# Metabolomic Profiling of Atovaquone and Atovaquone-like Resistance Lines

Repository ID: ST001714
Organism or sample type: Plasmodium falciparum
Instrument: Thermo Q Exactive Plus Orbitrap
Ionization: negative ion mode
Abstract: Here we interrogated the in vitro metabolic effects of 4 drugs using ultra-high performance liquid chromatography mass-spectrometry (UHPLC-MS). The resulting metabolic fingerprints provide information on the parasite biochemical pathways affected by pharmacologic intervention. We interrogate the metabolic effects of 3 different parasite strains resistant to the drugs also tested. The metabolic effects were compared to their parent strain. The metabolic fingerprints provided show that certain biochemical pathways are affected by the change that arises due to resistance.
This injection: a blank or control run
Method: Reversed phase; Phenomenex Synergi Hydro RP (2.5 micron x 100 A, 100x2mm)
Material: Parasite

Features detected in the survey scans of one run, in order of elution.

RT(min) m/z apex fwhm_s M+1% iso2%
14.51 285.132 9.5e4 9 - -
14.51 257.080 8.2e4 6 - -
14.51 459.344 7.2e4 14 - -
14.51 390.286 6.6e4 10 - -
14.51 499.184 6.0e4 7 - -
14.51 396.273 5.8e4 9 - -
14.51 389.254 5.5e4 8 - -
14.51 405.112 5.3e4 6 - -
14.51 401.302 5.1e4 7 - -
14.51 328.062 5.0e4 7 - -
14.52 183.102 2.9e5 6 - -
14.52 269.137 2.7e5 8 16 -
14.52 217.061 2.5e5 7 - -
14.52 339.179 2.4e5 8 - -
14.52 202.113 2.3e5 11 - -
14.52 158.817 1.4e5 7 - -
14.52 392.266 1.0e5 9 - -
14.52 123.120 8.7e4 3 - -
14.52 318.095 8.0e4 8 - -
14.52 159.388 7.9e4 7 - -
14.52 244.080 7.8e4 7 - -
14.52 219.058 7.2e4 8 - -
14.52 185.099 7.0e4 9 - -
14.52 275.044 6.4e4 10 - -
14.52 151.088 5.7e4 15 - -
14.52 220.124 5.2e4 10 - -
14.52 435.153 5.1e4 9 - -
14.53 239.090 2.5e5 14 14 -
14.53 468.330 6.3e4 9 - -
14.53 279.061 5.6e4 6 - -
14.54 359.171 1.5e5 5 24 -
14.54 315.076 5.5e4 4 - -
14.55 299.150 1.2e5 6 - -
14.55 337.163 1.2e5 5 - -
14.56 539.247 9.7e4 8 - -
14.56 258.098 7.8e4 9 - -
14.56 335.117 5.5e4 5 - -
14.56 447.352 5.5e4 13 - -
14.56 315.181 1.7e5 7 - -
14.56 411.127 9.6e4 9 25 -
14.57 159.088 1.0e5 4 - -
14.57 345.147 6.0e4 5 - -
14.57 325.127 5.8e4 7 - -
14.58 395.111 2.7e5 9 16 -
14.58 179.471 1.9e5 7 - -
14.58 446.349 1.5e5 13 - -
14.58 123.009 1.4e5 7 - -
14.58 237.074 1.4e5 9 - -
14.58 399.166 1.2e5 7 - -
14.58 402.185 9.7e4 8 - -
14.58 171.012 8.9e4 8 - -
14.58 199.097 8.2e4 3 - -
14.58 145.105 7.5e4 3 - -
14.58 231.087 6.6e4 11 - -
14.58 515.144 6.1e4 9 - -
14.58 403.165 5.0e4 5 - -
14.59 602.265 1.7e5 7 - -
14.59 228.093 1.4e5 10 - -
14.59 301.166 5.5e4 5 - -
14.59 413.182 5.5e4 8 - -
14.60 313.163 1.7e5 6 - -
14.60 313.183 1.0e5 12 - -
14.61 291.181 3.2e5 6 14 -
14.61 357.089 1.2e5 7 - -
14.61 203.046 6.1e4 8 - -
14.61 451.214 5.8e4 6 - -
14.61 344.135 5.5e4 6 - -
14.62 432.333 1.0e5 6 - -
14.63 213.074 1.3e5 8 - -
14.63 390.250 9.3e4 11 - -
14.63 186.077 9.1e4 22 - -
14.63 304.213 8.3e4 14 - -
14.63 225.161 6.8e4 10 - -
14.63 167.119 6.5e4 11 - -
14.63 255.121 6.0e4 7 - -
14.63 256.155 5.1e4 15 - -
14.64 143.071 3.3e5 10 - -
14.64 401.338 2.6e5 12 26 -
14.64 251.111 2.0e5 11 - -
14.64 344.208 1.5e5 12 - -
14.64 303.076 1.5e5 9 - -
14.64 159.115 1.4e5 5 - -
14.64 289.166 1.2e5 43 - -
14.64 326.158 1.1e5 5 - -
14.64 159.089 1.0e5 3 - -
14.64 250.115 1.0e5 12 - -
14.64 309.093 9.9e4 10 - -
14.64 180.103 7.7e4 18 - -
14.64 201.124 6.3e4 11 - -
14.64 139.076 6.1e4 18 - -
14.65 245.120 7.1e4 12 - -
14.65 312.143 6.8e4 5 - -
14.66 234.976 3.7e5 18 - -
14.66 189.094 1.3e5 12 - -
14.66 159.083 1.2e5 2 - -
14.66 212.093 9.0e4 12 - -
14.66 219.124 7.4e4 13 - -
14.66 431.349 5.3e4 8 - -
14.67 226.070 3.1e5 8 - -
14.67 160.935 1.7e5 12 - -
14.67 285.255 1.1e5 10 - -
14.68 331.261 9.6e4 10 - -
14.68 255.085 9.1e4 7 - -
14.68 445.365 8.7e4 10 - -
14.68 319.176 5.4e4 20 - -
14.68 234.090 5.2e4 10 - -
14.69 368.153 1.1e5 9 - -
14.69 279.148 9.4e4 8 - -
14.69 234.098 5.6e4 14 - -
14.69 260.106 5.3e4 5 - -
14.71 243.171 2.0e5 10 - -
14.71 253.144 1.3e5 6 - -
14.71 384.239 1.3e5 8 20 -
14.71 332.208 1.1e5 9 - -
14.71 417.261 7.0e4 6 - -
14.72 224.129 3.5e5 8 12 -
14.72 403.281 2.9e5 9 24 -
14.72 230.140 2.1e5 10 - -
14.72 214.145 1.9e5 11 - -
14.72 402.250 1.8e5 8 24 -
14.72 389.266 1.7e5 9 - -
14.72 196.134 1.3e5 10 - -
14.72 275.169 1.0e5 10 - -
14.72 290.186 4.9e4 9 - -
14.73 233.103 1.1e5 56 - -
14.74 316.213 2.0e5 10 24 -
14.74 359.255 5.7e4 21 - -
14.74 159.939 4.9e4 15 - -
14.75 242.212 2.5e5 16 16 -
14.75 259.166 1.7e5 6 - -
14.75 157.106 1.4e5 45 - -
14.75 375.258 1.2e5 13 - -
14.75 212.129 8.9e4 14 - -
14.75 301.213 7.9e4 17 - -
14.75 128.108 7.6e4 6 - -
14.75 245.150 5.3e4 14 - -
14.75 245.139 5.1e4 20 - -
14.75 291.156 4.9e4 5 - -
14.76 188.093 1.7e5 7 - -
14.77 302.233 7.3e4 8 - -
14.77 427.390 6.0e4 11 - -
14.78 328.250 1.4e5 13 - -
14.78 167.071 9.0e4 7 - -
14.78 419.276 6.7e4 6 - -
14.79 356.197 6.8e4 3 - -
14.79 152.072 5.7e4 41 - -
14.79 317.253 5.4e4 9 - -
14.80 357.089 2.6e5 3 - -
14.80 189.077 1.7e5 4 - -
14.80 540.354 1.5e5 8 - -
14.80 217.072 1.4e5 15 - -
14.80 357.068 9.8e4 8 - -
14.80 229.108 8.6e4 13 - -
14.80 197.082 8.3e4 6 - -
14.80 677.279 5.7e4 10 - -
14.80 430.088 5.6e4 6 - -
14.80 182.082 5.3e4 10 - -
14.81 597.282 7.5e4 8 - -
14.81 902.407 6.7e4 4 - -
14.81 486.234 5.1e4 9 - -
14.82 316.249 2.5e5 13 - -
14.82 371.171 1.7e5 24 - -
14.82 410.182 1.5e5 8 - -
14.82 170.082 3.1e5 7 - -
14.82 602.265 2.4e5 7 - -
14.82 456.232 2.1e5 10 - -
14.82 621.272 1.8e5 6 46 -
14.82 413.181 1.2e5 8 - -
14.82 470.239 1.2e5 10 - -
14.82 411.127 1.1e5 6 - -
14.82 500.250 9.0e4 9 - -
14.82 132.936 8.6e4 9 - -
14.82 620.276 7.8e4 5 - -
14.82 586.386 7.7e4 10 - -
14.82 317.141 6.8e4 9 - -
14.82 177.102 6.7e4 9 - -
14.82 515.213 6.2e4 5 - -
14.82 631.253 5.0e4 7 - -
14.83 615.282 2.7e5 7 29 -
14.83 144.066 2.4e5 10 - -
14.83 469.207 2.2e5 7 26 -
14.83 137.024 1.8e5 2 - -
14.83 515.144 1.5e5 10 25 -
14.83 469.244 8.6e4 7 - -
14.83 344.135 8.4e4 10 - -
14.83 541.357 7.3e4 5 - -
14.83 169.050 6.7e4 5 - -
14.83 178.070 5.8e4 8 - -
14.83 495.223 5.4e4 7 - -
14.84 111.081 2.9e5 12 - -
14.84 180.033 2.4e5 6 - -
14.84 486.242 1.2e5 7 - -
14.84 901.404 9.1e4 7 - -
14.84 614.391 8.9e4 9 - -
14.84 429.213 8.9e4 9 - -
14.84 526.338 8.5e4 8 - -
14.84 725.532 7.0e4 3 - -
14.84 429.176 5.9e4 6 - -
14.85 240.124 1.9e5 10 - -
14.85 438.213 1.6e5 6 - -
14.85 300.141 1.3e5 7 - -
14.85 435.166 7.0e4 5 - -
14.85 153.092 5.9e4 16 - -
14.86 357.038 7.7e4 5 - -
14.86 528.281 6.9e4 13 - -
14.86 556.349 6.8e4 7 - -
14.86 179.035 6.8e4 8 - -
14.86 357.345 6.3e4 5 - -
14.86 253.069 6.1e4 6 - -
14.86 279.124 6.0e4 9 - -
14.87 482.239 2.0e5 5 36 -
14.87 356.197 9.2e4 3 - -
14.88 202.108 2.0e5 18 - -
14.88 612.375 9.1e4 13 44 -
14.88 501.234 7.7e4 16 42 -
14.88 594.364 6.1e4 6 - -
14.89 357.093 1.5e5 9 - -
14.89 299.149 1.3e5 7 - -
14.89 125.061 1.1e5 13 - -
14.89 184.134 7.8e4 13 - -
14.89 300.218 5.8e4 10 - -
14.89 415.070 5.4e4 8 - -
14.90 314.234 3.1e5 9 27 -
14.90 258.207 1.2e5 11 - -
14.90 297.084 6.4e4 9 - -
14.90 257.151 6.1e4 10 - -
14.91 431.192 1.8e5 10 23 -
14.91 388.234 7.4e4 10 - -
14.92 168.103 3.7e5 8 9 -
14.92 184.061 5.3e4 13 - -
14.93 154.051 2.6e5 7 - -
14.93 290.198 2.5e5 8 14 -
14.93 203.092 1.9e5 8 - -
14.93 376.270 9.4e4 8 - -
14.93 126.092 8.7e4 8 - -
14.94 266.153 1.3e5 5 - -
14.94 401.266 1.1e5 5 - -
14.94 252.085 1.1e5 5 - -
14.94 399.250 8.7e4 6 - -
14.94 278.116 6.4e4 10 - -
14.94 346.279 5.0e4 9 - -
14.95 129.056 3.7e5 8 - -
14.95 390.286 2.2e5 8 25 -
14.95 368.153 2.2e5 8 - -
14.95 399.323 1.9e5 7 27 -
14.95 264.137 1.8e5 9 19 -
14.95 261.134 1.4e5 7 - -
14.96 143.071 3.5e5 8 - -
14.96 142.124 2.2e5 10 - -
14.96 272.223 1.8e5 6 - -
14.96 282.207 1.4e5 10 - -
14.96 191.092 1.4e5 59 - -
14.96 160.098 1.1e5 5 - -
14.96 381.009 5.3e4 43 - -
14.97 239.093 9.0e4 10 - -
14.97 345.240 7.2e4 11 - -
14.97 189.113 7.1e4 7 - -
14.97 151.040 6.9e4 20 - -
14.97 537.233 5.8e4 9 - -
14.98 116.921 2.5e5 16 - -
14.98 232.119 1.6e5 8 - -
14.98 425.143 1.3e5 20 - -
14.98 521.161 1.3e5 18 - -
14.98 227.129 1.2e5 7 - -
14.98 117.929 1.2e5 14 - -
14.98 142.087 1.2e5 24 - -
14.98 570.365 9.0e4 14 - -
14.98 117.919 6.4e4 24 - -
14.98 247.166 5.3e4 11 - -
14.99 131.944 2.9e5 23 - -
14.99 115.076 2.8e5 7 - -
14.99 132.923 2.7e5 21 - -
14.99 137.061 2.5e5 10 - -
14.99 441.213 2.3e5 7 19 -
14.99 427.197 2.1e5 9 27 -
14.99 259.166 1.8e5 10 - -
14.99 345.145 1.4e5 12 - -
14.99 113.926 1.2e5 18 - -
14.99 443.193 1.1e5 8 - -
14.99 461.124 8.1e4 8 - -
14.99 213.077 7.1e4 3 - -
14.99 195.077 7.0e4 6 - -
14.99 592.313 6.8e4 6 - -
14.99 230.103 6.3e4 27 - -
14.99 281.224 5.2e4 6 - -
14.99 586.387 5.2e4 8 - -
15.00 458.240 1.1e5 7 - -
15.00 525.270 9.1e4 6 - -
15.00 415.197 8.2e4 13 - -
15.00 297.066 6.3e4 9 - -
15.00 461.140 6.2e4 22 - -
15.00 357.217 5.0e4 3 - -
15.01 522.270 1.0e5 9 - -
15.01 396.115 6.2e4 17 - -
15.01 181.014 5.8e4 5 - -
15.01 297.208 5.3e4 7 - -
15.02 175.061 3.0e5 6 - -
15.02 345.146 1.3e5 4 - -
15.02 429.213 1.1e5 12 - -
15.02 580.349 8.3e4 11 - -
15.02 213.964 8.1e4 5 - -
15.02 411.127 7.7e4 12 - -
15.02 326.234 6.4e4 56 - -
15.02 475.197 5.5e4 5 - -
15.02 526.338 5.5e4 12 - -
15.03 557.308 3.7e5 9 32 -
15.03 129.092 3.3e5 3 - -
15.03 379.137 2.8e5 14 27 -
15.03 297.185 2.6e5 8 18 -
15.03 357.086 2.5e5 9 20 -
15.03 357.222 2.2e5 8 - -
15.03 300.141 2.2e5 10 - -
15.03 373.150 1.6e5 13 - -
15.03 164.064 1.5e5 10 - -
15.03 470.239 1.1e5 7 - -
15.03 413.181 1.1e5 12 - -
15.03 385.150 1.1e5 12 - -
15.03 213.077 1.0e5 6 - -
15.03 357.037 8.3e4 3 - -
15.03 357.094 7.5e4 7 - -
15.03 405.133 6.4e4 14 - -
15.03 238.108 5.5e4 26 - -
15.03 298.084 5.4e4 9 - -
15.03 231.087 5.3e4 21 - -
15.03 326.111 5.0e4 76 - -
15.04 153.103 2.1e5 5 - -
15.04 472.227 1.9e5 10 26 -
15.04 297.042 1.3e5 6 - -
15.04 322.134 1.2e5 10 - -
15.04 410.182 1.2e5 13 31 -
15.04 469.244 9.2e4 9 - -
15.04 473.096 7.6e4 12 - -
15.04 524.286 6.1e4 14 - -
15.04 598.360 5.7e4 10 - -
15.04 429.176 5.5e4 10 - -
15.05 169.087 2.0e5 6 - -
15.05 467.189 1.3e5 16 - -
15.05 621.272 1.2e5 10 43 -
15.05 196.134 1.1e5 19 - -
15.05 511.218 7.6e4 7 - -
15.05 620.276 5.3e4 5 - -
15.05 737.300 5.0e4 9 - -
15.05 513.317 5.0e4 9 - -
15.06 615.282 1.3e5 9 39 -
15.06 164.035 1.0e5 6 - -
15.06 554.370 8.3e4 10 - -
15.06 296.407 8.3e4 8 - -
15.06 335.117 7.9e4 13 - -
15.06 641.281 5.3e4 7 - -
15.06 677.279 5.2e4 7 - -
15.06 440.162 3.4e5 13 19 -
15.06 462.177 1.6e5 7 - -
15.06 582.365 1.0e5 8 39 -
15.06 344.135 9.2e4 11 - -
15.06 528.318 7.7e4 12 - -
15.06 497.239 6.6e4 9 - -
15.06 326.158 6.2e4 5 - -
15.06 274.130 5.8e4 29 - -
15.06 455.123 5.3e4 10 - -
15.07 245.159 2.9e5 10 - -
15.07 128.950 1.5e5 18 - -
15.07 357.294 6.2e4 7 - -
15.07 593.344 5.2e4 7 - -
15.08 656.301 3.1e5 9 26 -
15.08 157.050 2.0e5 9 - -
15.08 178.070 1.1e5 11 - -
15.08 598.284 1.1e5 9 - -
15.08 419.171 7.9e4 13 - -
15.08 132.942 7.5e4 5 - -
15.08 357.215 7.4e4 3 - -
15.08 324.134 7.0e4 11 - -
15.08 439.197 5.9e4 14 - -
15.08 179.035 5.4e4 6 - -
15.09 395.101 1.2e5 10 - -
15.09 357.228 1.0e5 6 - -
15.09 199.061 1.0e5 6 - -
15.09 540.281 1.0e5 5 - -
15.09 337.147 8.3e4 13 - -
15.09 140.676 7.5e4 12 - -
15.09 357.239 7.0e4 9 - -
15.09 512.286 5.9e4 14 - -
15.11 415.318 9.8e4 19 - -
15.12 538.266 1.5e5 5 27 -
15.12 498.234 8.0e4 5 - -
15.12 119.035 5.9e4 22 - -
15.12 389.266 5.5e4 13 - -
15.13 429.086 3.5e5 14 17 -
15.13 396.171 1.7e5 5 - -
15.13 305.160 1.6e5 7 - -
15.13 258.135 1.5e5 23 - -
15.13 568.349 1.1e5 7 37 -
15.13 498.271 9.4e4 9 - -
15.13 542.333 8.2e4 9 - -
15.13 355.297 6.8e4 15 - -
15.13 352.159 6.1e4 2 - -
15.13 198.150 5.2e4 28 - -
15.14 361.133 1.7e5 12 - -
15.14 245.139 7.4e4 23 - -
15.15 386.255 1.1e5 13 - -
15.15 357.088 8.3e4 4 - -
